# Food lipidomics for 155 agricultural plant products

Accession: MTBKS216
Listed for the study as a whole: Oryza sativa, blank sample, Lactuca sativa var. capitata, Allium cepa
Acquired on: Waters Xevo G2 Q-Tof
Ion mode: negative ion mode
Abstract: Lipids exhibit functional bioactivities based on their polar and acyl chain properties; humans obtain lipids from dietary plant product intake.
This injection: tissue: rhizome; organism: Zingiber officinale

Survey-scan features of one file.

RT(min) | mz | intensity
2.52 | 375.245 | 4.7e2
2.52 | 694.452 | 4.0e2
2.52 | 686.445 | 3.9e2
2.52 | 485.280 | 3.2e2
2.52 | 696.459 | 3.0e2
2.55 | 474.302 | 5.4e2
2.56 | 707.479 | 5.0e2
2.57 | 195.811 | 6.8e2
2.57 | 397.235 | 4.9e2
2.57 | 199.808 | 4.4e2
2.57 | 116.927 | 2.0e2
2.57 | 397.272 | 4.1e2
2.57 | 573.128 | 3.4e2
2.57 | 541.296 | 1.6e2
2.58 | 808.491 | 1.8e2
2.58 | 703.427 | 8.3e2
2.58 | 671.457 | 7.2e2
2.58 | 375.253 | 5.5e2
2.58 | 534.087 | 3.2e2
2.58 | 343.228 | 4.6e2
2.58 | 662.418 | 3.8e2
2.59 | 619.426 | 3.1e2
2.59 | 664.421 | 2.3e2
2.59 | 414.249 | 6.6e2
2.59 | 690.392 | 5.4e2
2.59 | 677.403 | 3.3e2
2.59 | 491.324 | 2.8e2
2.59 | 678.419 | 1.6e2
2.60 | 530.343 | 5.7e2
2.60 | 509.327 | 5.6e2
2.60 | 778.441 | 3.0e2
2.60 | 320.714 | 2.5e2
2.60 | 162.841 | 2.4e2
2.60 | 134.895 | 2.2e2
2.60 | 656.398 | 3.5e2
2.60 | 697.460 | 1.9e2
2.61 | 398.271 | 2.6e2
2.61 | 144.880 | 2.3e2
2.61 | 799.405 | 4.5e2
2.61 | 397.281 | 3.3e2
